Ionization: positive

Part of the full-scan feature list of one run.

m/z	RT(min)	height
478.486	2.74	1.8e4
478.236	2.74	1.7e4
475.657	2.74	1.1e4
440.249	2.74	1.0e4
431.244	2.74	9.9e3
538.780	2.75	2.2e4
437.711	2.75	2.0e4
538.531	2.75	1.8e4
448.699	2.75	1.4e4
415.253	2.75	1.3e5
453.207	2.75	3.4e4
599.388	2.75	2.5e4
432.490	2.75	2.5e4
437.449	2.75	2.4e4
263.138	2.75	1.1e4
384.873	2.76	1.2e4
300.201	2.76	1.0e4
227.106	2.76	8.6e3
456.237	2.77	1.0e4
507.935	2.77	1.0e4
343.128	2.77	1.0e4
356.686	2.78	1.5e4
583.309	2.78	1.0e4
397.227	2.78	4.3e4
248.223	2.78	1.4e4
451.212	2.79	1.3e4
533.615	2.80	4.5e4
537.290	2.80	1.0e4
640.141	2.80	1.2e5
640.340	2.80	1.0e5
639.937	2.80	6.2e4
533.455	2.80	3.6e4
640.741	2.80	2.8e4
799.920	2.80	2.2e4
799.669	2.80	1.5e4
647.729	2.80	1.0e4
703.361	2.80	9.3e3
647.926	2.80	9.2e3
640.539	2.81	5.9e4
669.946	2.81	9.9e3
505.265	2.81	1.3e4
669.744	2.81	1.2e4
711.306	2.81	1.2e4
606.115	2.81	1.2e4
669.548	2.81	1.2e4
606.315	2.82	1.1e4
628.934	2.82	9.4e3
498.941	2.83	1.6e4
459.280	2.84	9.9e4
497.235	2.84	3.8e4
476.529	2.84	3.2e4
481.486	2.84	2.3e4
460.280	2.84	1.6e4
235.181	2.84	7.6e4
249.117	2.84	8.8e3
608.919	2.86	2.8e4
609.120	2.86	2.4e4
498.544	2.86	1.9e4
760.893	2.86	1.9e4
498.294	2.86	1.8e4
609.319	2.86	1.5e4
608.719	2.86	1.5e4
760.643	2.86	1.2e4
664.056	2.86	1.1e4
541.754	2.86	1.1e4
565.603	2.86	4.0e4
566.275	2.86	2.0e4
554.266	2.86	9.5e3
501.605	2.87	2.2e4
393.205	2.87	9.4e3
516.310	2.88	1.3e4
523.268	2.89	9.9e3
574.308	2.89	1.4e4
459.449	2.89	1.1e4
574.063	2.89	9.0e3
459.651	2.90	1.3e4
574.054	2.90	9.3e3
459.851	2.90	8.7e3
509.005	2.90	8.6e3
503.306	2.91	7.8e4
541.262	2.91	3.9e4
520.565	2.91	3.6e4
525.521	2.91	1.8e4
271.131	2.91	1.4e4
255.945	2.91	1.3e4
471.262	2.93	8.2e3
483.762	2.93	1.2e4
477.995	2.94	2.1e4
477.744	2.94	1.9e4
636.655	2.94	9.9e3
474.290	2.94	9.1e3
448.210	2.95	2.1e4
539.264	2.95	9.9e3
293.143	2.97	1.6e4
544.520	2.97	1.1e4
544.267	2.97	8.7e3
547.333	2.97	6.4e4
585.286	2.97	3.7e4
564.601	2.97	3.4e4
569.557	2.97	1.6e4
